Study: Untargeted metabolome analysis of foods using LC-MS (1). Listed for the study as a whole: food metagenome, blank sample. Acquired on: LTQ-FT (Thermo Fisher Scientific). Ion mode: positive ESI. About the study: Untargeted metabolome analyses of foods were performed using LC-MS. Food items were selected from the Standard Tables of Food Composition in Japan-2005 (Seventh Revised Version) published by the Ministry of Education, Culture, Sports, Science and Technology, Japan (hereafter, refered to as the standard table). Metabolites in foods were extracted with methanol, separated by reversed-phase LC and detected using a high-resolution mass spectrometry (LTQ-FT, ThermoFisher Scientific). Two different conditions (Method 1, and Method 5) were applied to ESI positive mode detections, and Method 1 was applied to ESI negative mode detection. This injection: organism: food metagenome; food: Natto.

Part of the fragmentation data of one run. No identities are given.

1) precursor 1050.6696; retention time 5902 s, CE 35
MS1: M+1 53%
437.435 6
441.236 14
459.316 10
480.077 8
554.393 6
555.290 6
563.939 10
574.363 9
592.295 48
593.412 16
610.213 18
611.384 8
667.677 6
685.450 100
686.491 65
691.318 79
692.361 46
709.390 14
806.241 16
807.302 7
873.638 5
892.195 8
919.331 29
920.374 29
937.285 8
938.385 11
1032.510 32
1033.489 69

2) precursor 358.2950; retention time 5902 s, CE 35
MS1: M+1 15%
105.955 43
119.912 5
312.337 7
340.312 100
341.368 9

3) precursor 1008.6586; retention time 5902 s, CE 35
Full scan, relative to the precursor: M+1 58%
441.234 9
442.429 5
456.222 5
554.286 8
555.398 10
568.338 8
569.383 11
570.451 10
650.409 9
667.542 8
668.460 18
669.389 14
685.496 41
686.462 100
687.580 66
781.525 8
782.391 10
783.841 6
850.458 12
851.349 13
877.635 8
878.797 23
879.530 14
896.777 18
897.603 18
982.735 5
991.577 35
992.697 86

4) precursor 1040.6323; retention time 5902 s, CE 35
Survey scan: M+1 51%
441.108 9
463.463 15
572.337 8
574.402 8
594.506 21
686.518 13
687.543 9
703.285 32
704.408 91
705.404 100
707.579 67
726.570 13
797.115 8
798.493 84
814.476 10
882.268 12
883.356 21
893.555 13
909.493 12
910.538 40
911.487 48
929.608 49
943.753 9
970.712 26
1006.476 14
1014.749 19
1023.738 30
1024.623 85

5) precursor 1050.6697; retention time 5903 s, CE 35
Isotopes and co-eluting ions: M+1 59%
395.309 3
441.336 10
459.199 3
461.362 6
479.090 18
496.999 3
526.417 3
536.379 7
554.484 9
564.176 4
574.432 4
592.159 33
610.391 17
667.535 9
673.356 7
685.429 100
691.312 64
709.350 12
805.542 8
806.299 13
822.514 4
891.503 11
901.443 4
919.487 27
936.880 6
937.558 8
1022.284 4
1032.540 51

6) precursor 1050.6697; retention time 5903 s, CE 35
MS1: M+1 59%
441.373 6
479.141 11
480.191 8
554.278 6
592.183 38
593.290 17
610.241 11
611.254 5
667.721 5
673.412 5
674.498 5
685.469 100
686.516 46
691.320 43
692.395 27
709.395 9
710.319 5
774.496 4
805.604 5
806.430 8
807.340 9
892.445 9
919.288 21
920.379 19
937.458 9
938.332 6
1032.476 21
1033.480 41

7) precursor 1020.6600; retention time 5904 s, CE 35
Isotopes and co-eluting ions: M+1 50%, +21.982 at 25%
354.174 3
423.091 3
441.357 9
449.257 4
467.257 7
509.349 4
536.252 4
554.370 8
562.333 5
580.305 19
643.134 4
661.313 7
667.405 10
679.378 7
685.515 100
693.359 4
758.123 3
776.385 5
792.478 10
794.603 3
861.373 14
871.475 5
889.507 25
905.497 3
907.654 18
921.721 3
992.523 5
1002.561 46

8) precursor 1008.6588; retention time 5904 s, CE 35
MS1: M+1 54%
441.260 9
442.374 6
455.219 8
456.209 9
551.369 7
554.371 8
555.317 9
568.298 15
569.286 19
650.238 11
667.483 13
668.449 21
685.432 60
686.440 100
687.543 15
765.472 7
781.558 15
850.435 21
851.443 7
877.591 6
878.489 34
879.653 7
896.420 28
897.487 7
973.501 6
981.697 7
991.599 85
992.730 18

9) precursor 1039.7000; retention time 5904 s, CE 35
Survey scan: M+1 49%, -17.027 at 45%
360.157 37
579.744 34
687.441 62
694.544 39
698.374 28
712.521 56
785.334 51
811.503 26
824.495 77
827.530 100
886.778 45
889.739 20
908.428 18
926.447 50
937.699 21
977.474 58
1003.695 30
1011.998 34
1021.703 88

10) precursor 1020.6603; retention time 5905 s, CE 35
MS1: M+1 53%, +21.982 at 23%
395.148 8
441.279 9
449.149 3
467.124 7
536.152 7
554.302 10
562.303 5
580.294 15
643.332 4
649.242 4
661.480 12
667.352 10
675.362 3
679.529 13
685.464 100
693.419 5
776.414 11
790.617 3
792.556 10
794.385 4
843.633 7
861.397 15
871.443 9
889.519 36
907.510 32
984.624 4
992.640 7
1002.527 78

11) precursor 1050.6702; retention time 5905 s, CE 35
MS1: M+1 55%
441.226 7
479.094 9
480.227 6
536.242 7
554.334 7
592.202 44
593.234 26
610.341 8
667.599 8
673.189 6
674.418 9
685.380 100
686.512 50
691.319 66
692.346 45
709.261 11
710.554 5
805.640 6
806.436 15
807.325 6
823.462 7
892.591 5
919.334 22
920.300 16
935.851 5
937.681 16
1032.561 33
1033.706 49

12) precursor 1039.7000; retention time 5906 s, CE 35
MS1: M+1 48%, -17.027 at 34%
352.341 45
427.266 38
458.378 52
499.560 11
615.976 70
654.140 18
676.728 59
684.682 80
685.362 74
686.615 51
688.708 15
692.727 29
698.114 23
747.626 26
767.498 60
845.586 54
871.690 100
925.818 35
1008.691 11
1021.775 56

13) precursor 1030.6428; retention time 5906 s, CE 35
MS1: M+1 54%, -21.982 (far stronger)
391.471 5
463.419 21
481.425 5
590.416 2
594.536 16
643.690 4
671.357 3
688.604 3
689.536 3
707.564 72
714.605 18
768.642 2
786.532 100
804.569 5
887.759 5
899.571 3
916.959 3
917.734 41
931.726 2
932.811 4
942.663 3
958.707 23
1002.729 10
1012.087 3
1012.845 12

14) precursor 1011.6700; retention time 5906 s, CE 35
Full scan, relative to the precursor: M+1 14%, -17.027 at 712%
441.180 8
442.355 10
457.216 8
551.177 9
555.540 9
557.445 9
569.320 16
570.443 17
650.508 9
668.657 15
669.346 17
670.496 11
684.575 16
685.474 18
686.505 57
687.495 66
688.503 59
851.550 16
852.232 21
878.698 12
879.498 20
880.578 36
897.515 16
898.600 23
975.639 9
983.819 8
992.917 13
993.706 100

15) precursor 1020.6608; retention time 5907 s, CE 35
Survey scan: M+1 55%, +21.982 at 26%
326.209 4
342.205 4
423.304 6
441.315 7
449.104 5
455.298 4
467.240 11
536.199 5
554.308 14
562.293 6
580.341 18
649.355 7
661.402 7
667.525 10
679.406 13
685.442 100
776.570 11
792.593 12
794.354 5
843.834 6
861.501 13
871.386 4
889.471 23
905.671 5
907.555 22
984.576 4
992.763 7
1002.533 63

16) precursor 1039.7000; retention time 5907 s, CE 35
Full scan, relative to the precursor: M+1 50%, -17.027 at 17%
327.031 20
551.328 13
559.698 35
661.457 27
670.296 43
687.586 20
696.920 32
710.742 40
780.410 17
782.665 43
795.365 30
810.528 17
871.345 12
880.269 15
907.703 33
924.062 25
925.617 52
1020.976 19
1021.636 100

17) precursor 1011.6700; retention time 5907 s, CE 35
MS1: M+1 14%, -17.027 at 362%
455.088 7
551.513 10
569.266 14
570.301 15
571.480 8
650.502 8
651.494 7
667.284 7
668.405 14
669.437 19
685.417 17
686.422 64
687.486 100
688.533 40
781.433 7
782.427 10
783.410 14
851.457 17
852.426 10
878.871 7
879.500 22
880.490 28
896.426 12
897.496 27
898.454 14
975.489 8
992.564 56
993.611 73

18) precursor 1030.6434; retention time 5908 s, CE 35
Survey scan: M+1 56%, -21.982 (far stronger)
391.378 7
463.389 25
481.277 4
590.498 2
594.542 18
643.580 7
671.588 2
688.650 5
689.699 5
707.531 92
714.579 21
768.555 2
786.555 100
804.659 5
887.764 3
917.621 53
931.785 2
932.805 4
958.742 25
1002.811 17
1012.803 13

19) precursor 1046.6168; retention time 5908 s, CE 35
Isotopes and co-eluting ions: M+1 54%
479.305 11
610.462 7
704.621 4
705.619 3
723.481 61
730.598 8
802.457 100
820.588 7
903.693 3
933.692 32
947.594 4
948.665 5
974.654 23
1002.840 3
1018.672 18
1028.714 16

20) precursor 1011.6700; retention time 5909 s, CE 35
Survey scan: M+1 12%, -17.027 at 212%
438.075 7
442.333 7
555.335 12
556.431 14
569.902 16
571.206 10
652.371 11
668.342 18
669.417 26
670.428 7
685.416 17
686.390 33
687.435 97
688.453 50
781.736 8
782.740 16
783.625 11
833.992 8
851.381 12
852.642 17
878.400 7
879.470 20
880.423 23
896.615 6
897.559 19
898.520 15
992.990 32
993.650 100

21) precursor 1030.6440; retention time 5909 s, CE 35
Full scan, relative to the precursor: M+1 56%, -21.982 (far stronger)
391.351 7
463.293 21
481.394 4
590.505 3
594.432 23
643.623 6
688.678 4
689.613 3
707.570 75
714.592 18
768.690 2
786.550 100
787.559 2
804.546 7
887.578 4
899.786 3
917.610 42
931.546 2
932.706 4
942.831 2
958.724 22
1002.726 14
1012.720 13

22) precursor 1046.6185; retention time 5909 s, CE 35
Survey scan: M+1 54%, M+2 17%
479.311 12
606.513 2
610.415 12
704.542 3
705.451 3
723.488 69
730.569 9
758.534 2
802.424 100
803.727 2
820.460 3
903.547 3
915.539 3
933.726 34
948.720 6
958.541 2
974.657 20
1017.978 2
1018.688 17
1028.763 12

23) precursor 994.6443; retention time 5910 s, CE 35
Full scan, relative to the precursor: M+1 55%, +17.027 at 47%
427.329 7
428.456 7
555.561 8
636.305 10
640.575 8
653.354 9
654.450 17
657.425 26
658.457 42
659.457 8
671.416 44
672.411 80
673.409 21
686.530 8
751.655 11
766.850 6
767.534 8
769.369 7
835.679 7
836.566 20
837.498 10
864.568 28
865.574 8
882.586 30
883.594 5
959.595 5
977.552 100
978.637 33

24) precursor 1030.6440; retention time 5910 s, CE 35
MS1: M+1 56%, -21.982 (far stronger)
391.361 10
463.287 24
464.423 14
481.433 6
594.447 21
595.409 18
688.570 4
689.731 7
690.568 5
707.532 77
708.544 77
714.651 14
715.561 10
786.499 79
787.555 100
805.674 5
888.722 5
899.960 4
917.673 22
918.566 42
919.479 5
932.582 7
933.673 5
958.481 4
959.774 27
1003.686 21
1012.714 10
1013.729 13

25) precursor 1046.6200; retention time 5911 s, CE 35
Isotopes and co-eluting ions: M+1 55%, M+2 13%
479.334 14
610.443 11
687.456 2
704.581 4
705.566 3
714.681 3
723.591 64
730.531 13
802.576 100
820.625 5
903.698 4
915.793 2
932.279 2
933.598 34
947.807 4
948.786 5
958.725 4
974.675 22
1002.569 2
1018.690 17
1028.695 14

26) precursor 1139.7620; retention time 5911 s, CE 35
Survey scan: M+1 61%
490.715 78
496.790 53
686.782 55
734.759 23
823.196 78
843.692 70
864.011 100
987.864 96

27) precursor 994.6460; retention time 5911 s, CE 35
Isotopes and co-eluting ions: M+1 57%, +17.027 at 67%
427.214 7
441.425 8
554.233 10
555.434 9
583.397 7
636.370 13
653.414 13
654.400 22
657.449 33
658.445 48
659.415 10
671.503 40
672.499 69
673.505 16
686.487 14
751.533 6
767.530 11
768.441 8
836.455 18
837.501 7
864.370 47
865.606 8
881.649 8
882.545 37
883.474 8
967.696 9
977.571 100
978.663 19

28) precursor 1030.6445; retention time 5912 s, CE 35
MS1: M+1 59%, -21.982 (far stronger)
391.298 8
463.335 34
464.368 10
481.475 6
594.450 21
595.479 9
643.638 4
688.600 5
689.552 8
707.505 91
708.568 54
714.644 16
715.655 12
786.510 100
787.559 85
804.524 10
805.608 5
917.624 41
918.733 47
932.669 5
933.761 6
958.897 25
959.740 20
987.803 4
1002.802 8
1003.753 15
1012.618 13
1013.619 14

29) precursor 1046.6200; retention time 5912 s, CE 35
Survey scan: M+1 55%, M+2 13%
479.226 9
480.147 9
610.291 8
611.429 6
687.648 4
704.324 6
723.486 67
724.567 75
725.554 4
730.422 4
731.489 10
802.577 71
803.483 100
804.896 7
869.701 5
879.954 5
933.633 21
934.732 45
948.479 9
949.637 10
974.908 4
975.711 28
1003.757 5
1018.774 6
1019.760 16
1028.547 10
1029.734 14
1030.853 5

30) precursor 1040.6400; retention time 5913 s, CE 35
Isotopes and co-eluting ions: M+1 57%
441.224 9
451.177 3
469.190 7
526.227 4
554.322 5
564.178 2
572.196 11
582.282 15
600.461 3
669.598 2
681.463 5
685.285 11
699.391 6
703.414 100
750.297 2
794.595 5
796.353 8
812.515 6
863.561 3
881.428 11
891.439 7
909.484 25
925.453 2
927.565 6
941.674 3
1004.713 3
1012.283 2
1022.452 50

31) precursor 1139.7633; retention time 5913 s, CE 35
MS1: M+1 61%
472.220 38
850.833 58
893.697 100

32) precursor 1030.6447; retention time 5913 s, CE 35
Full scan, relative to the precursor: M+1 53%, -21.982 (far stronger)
391.397 12
463.298 34
464.400 11
594.436 15
595.410 10
689.711 4
707.563 85
708.635 73
714.512 14
715.642 14
743.886 6
786.565 88
787.531 100
805.583 6
888.245 4
915.960 4
917.571 30
918.686 53
932.306 5
933.063 5
933.922 5
943.746 7
958.732 18
959.803 34
1002.768 9
1003.727 18
1012.798 6
1013.719 17

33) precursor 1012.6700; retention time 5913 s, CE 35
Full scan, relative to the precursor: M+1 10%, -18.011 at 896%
456.420 10
457.200 10
556.395 9
569.307 12
570.125 17
571.458 15
667.757 9
668.559 12
669.450 9
670.413 18
671.228 9
686.489 28
687.648 37
688.499 58
689.558 46
767.582 15
782.416 12
783.562 12
784.448 14
851.528 8
852.631 10
853.530 18
881.449 40
898.213 14
899.559 29
984.571 20
993.466 13
994.583 100

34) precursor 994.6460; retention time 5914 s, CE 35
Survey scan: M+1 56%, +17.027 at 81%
526.231 7
527.457 9
540.680 7
583.272 7
636.346 13
639.516 7
640.467 7
653.332 10
654.507 24
657.501 34
658.441 59
659.352 9
671.444 35
672.393 55
673.495 9
685.663 9
686.591 11
767.412 14
769.167 8
835.846 11
836.559 20
863.910 17
864.586 28
865.668 11
881.877 10
882.570 23
977.594 100
978.628 21

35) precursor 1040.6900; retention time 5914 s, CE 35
356.126 5
441.408 13
451.185 6
459.310 5
469.409 12
481.175 4
536.541 5
554.295 11
572.304 16
582.348 26
588.260 5
600.214 17
602.334 4
663.292 7
681.225 12
685.357 16
703.414 100
782.311 5
796.541 5
812.657 7
881.319 12
882.316 5
891.466 15
909.459 29
925.443 11
927.504 9
1021.929 4
1022.587 67

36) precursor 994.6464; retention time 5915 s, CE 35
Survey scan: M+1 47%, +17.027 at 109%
413.243 10
427.348 7
441.280 7
508.173 7
526.392 7
540.249 10
554.244 11
582.383 12
635.363 9
639.501 10
653.486 24
657.416 100
658.490 16
671.464 95
672.476 13
685.397 17
750.353 15
766.494 12
835.534 28
836.550 8
845.434 9
863.432 41
864.429 13
881.513 36
882.671 8
966.638 7
976.608 95
977.614 26

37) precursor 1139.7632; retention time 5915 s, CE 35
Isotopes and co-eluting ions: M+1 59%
756.411 74
950.685 76
1009.311 38
1013.797 28
1121.352 100

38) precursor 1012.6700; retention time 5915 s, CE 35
395.193 7
443.716 7
458.130 8
538.404 7
557.456 8
569.626 7
570.312 11
571.439 13
651.837 8
669.448 8
670.430 15
671.378 9
685.619 13
686.547 24
687.562 63
688.575 61
689.561 28
767.659 7
783.236 15
850.646 6
851.782 7
880.251 14
881.627 26
897.358 13
898.490 14
899.609 34
993.475 13
994.678 100

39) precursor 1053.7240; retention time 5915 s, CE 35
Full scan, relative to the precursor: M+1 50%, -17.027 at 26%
368.304 9
423.194 6
442.524 6
553.392 7
571.373 5
576.443 8
594.713 7
595.362 8
597.621 5
675.149 6
685.831 9
686.559 9
694.429 5
702.542 7
747.821 10
805.982 5
809.179 8
841.605 8
894.698 12
904.558 10
921.623 12
922.595 20
923.761 6
938.873 6
981.635 5
1016.977 6
1035.703 100
1036.369 8

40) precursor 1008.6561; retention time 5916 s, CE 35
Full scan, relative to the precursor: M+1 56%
342.199 3
423.147 2
437.236 4
441.339 8
455.256 6
508.185 3
526.469 2
536.211 4
550.314 5
554.313 6
568.317 12
570.369 2
572.483 2
631.350 3
649.398 8
667.513 20
685.446 100
764.502 5
778.489 2
780.458 9
849.409 12
859.400 5
877.450 19
893.701 2
895.544 18
972.613 4
980.554 5
990.587 49

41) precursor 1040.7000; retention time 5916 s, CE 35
441.245 6
451.384 4
459.265 8
473.075 5
526.363 3
554.269 6
572.301 8
582.367 12
590.405 4
600.174 10
663.456 6
681.300 5
685.456 14
699.403 7
703.436 100
796.358 9
812.307 5
863.693 4
881.541 9
891.452 10
909.425 25
925.898 4
927.471 13
994.713 4
1004.504 4
1012.512 3
1021.950 4
1022.596 47

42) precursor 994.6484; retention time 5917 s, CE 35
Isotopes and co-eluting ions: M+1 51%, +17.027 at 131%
413.250 13
527.245 7
554.229 17
564.279 7
582.474 15
635.256 13
639.567 13
653.287 30
654.350 13
657.452 100
658.423 36
671.503 86
672.568 31
685.394 23
750.322 12
751.460 12
766.360 20
835.495 34
836.498 23
845.368 8
863.412 39
864.523 22
880.935 8
881.552 24
882.644 21
959.563 11
976.581 94
977.680 59

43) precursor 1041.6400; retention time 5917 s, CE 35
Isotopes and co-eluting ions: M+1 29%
441.361 9
451.161 6
459.501 7
470.217 6
572.386 8
573.275 11
583.448 6
600.091 6
682.492 6
685.373 12
686.414 13
703.388 59
704.361 100
795.673 8
797.312 7
813.472 8
882.125 6
891.910 7
892.658 8
908.838 7
909.562 10
910.508 28
927.922 9
928.626 20
1005.830 8
1013.174 7
1022.512 10
1023.562 70

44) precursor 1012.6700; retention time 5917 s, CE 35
328.122 11
455.894 8
457.423 7
539.347 8
553.317 8
570.354 10
571.401 19
639.153 6
651.512 12
667.688 10
668.750 11
669.664 19
670.611 7
671.583 8
685.549 8
686.330 19
687.502 62
688.465 88
689.591 18
783.552 12
784.507 19
836.010 8
853.277 7
863.670 7
880.385 19
881.612 46
899.653 14
994.647 100

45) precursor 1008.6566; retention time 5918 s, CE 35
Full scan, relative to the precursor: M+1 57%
342.173 3
423.389 2
437.255 3
441.320 8
455.220 5
508.315 2
536.338 4
550.278 3
554.385 8
568.380 15
631.367 2
649.444 7
667.399 18
681.487 3
685.446 100
746.386 2
764.440 5
780.488 9
782.358 3
831.438 2
849.039 3
849.647 9
859.391 5
877.559 18
895.553 17
972.541 3
980.498 4
990.583 48

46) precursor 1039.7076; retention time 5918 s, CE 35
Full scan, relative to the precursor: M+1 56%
441.152 6
451.311 8
459.289 10
469.221 6
554.372 6
564.020 4
572.395 10
582.345 14
588.454 4
600.308 12
663.219 6
681.280 7
685.523 17
699.286 10
702.894 7
703.503 100
778.524 5
794.679 4
796.473 8
812.349 6
863.502 5
881.529 6
891.466 10
909.480 27
927.489 25
1004.541 4
1022.080 9
1022.699 54

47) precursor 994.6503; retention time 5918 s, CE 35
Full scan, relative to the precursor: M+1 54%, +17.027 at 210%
413.242 15
427.180 6
441.212 9
451.273 7
469.278 8
498.390 9
508.230 6
526.443 7
554.402 20
564.263 7
582.430 23
635.259 6
639.482 7
653.490 17
656.964 10
657.597 90
671.525 45
685.505 12
695.748 6
748.477 5
766.554 21
835.417 16
845.482 10
863.430 53
879.474 5
881.334 23
958.616 10
976.535 100

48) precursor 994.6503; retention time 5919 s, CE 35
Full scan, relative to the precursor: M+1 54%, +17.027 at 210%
413.206 9
441.335 7
469.252 10
508.258 13
526.308 8
540.367 7
554.278 12
582.328 13
583.287 9
617.455 8
635.463 12
653.407 23
657.401 100
658.333 20
671.445 62
672.558 13
685.633 14
750.467 7
766.612 8
767.767 15
835.498 31
836.502 8
863.442 50
864.467 12
881.508 42
882.571 15
976.563 92
977.636 25

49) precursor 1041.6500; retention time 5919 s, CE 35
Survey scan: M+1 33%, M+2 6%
470.320 6
527.267 6
553.906 10
564.306 6
572.223 8
582.298 5
600.823 5
646.173 5
649.405 5
682.405 5
685.450 11
686.338 6
703.441 76
704.484 100
779.387 14
795.421 6
797.439 10
810.611 8
812.135 12
813.509 12
881.657 6
882.712 13
892.658 5
910.395 11
927.851 6
928.689 12
1006.545 6
1023.574 85

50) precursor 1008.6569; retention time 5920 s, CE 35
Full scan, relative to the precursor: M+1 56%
342.103 3
423.280 3
437.285 3
441.343 9
455.194 5
508.337 2
536.215 3
550.295 6
554.337 9
568.296 13
631.259 3
649.377 8
667.421 18
685.405 100
746.327 2
764.325 6
778.399 3
780.460 11
782.423 3
831.501 2
849.410 14
859.524 3
877.580 16
893.627 2
895.433 17
972.579 3
980.495 4
990.542 50

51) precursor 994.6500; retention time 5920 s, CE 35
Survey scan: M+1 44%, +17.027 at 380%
413.060 16
469.281 20
526.224 15
554.323 22
564.359 16
582.099 17
635.296 13
639.419 20
653.402 25
657.507 65
664.507 11
670.308 11
671.426 25
685.641 25
748.655 29
764.490 18
766.467 13
768.288 12
834.962 18
835.677 11
851.476 14
863.369 65
881.051 23
881.758 21
908.373 15
948.981 16
965.750 13
976.479 100
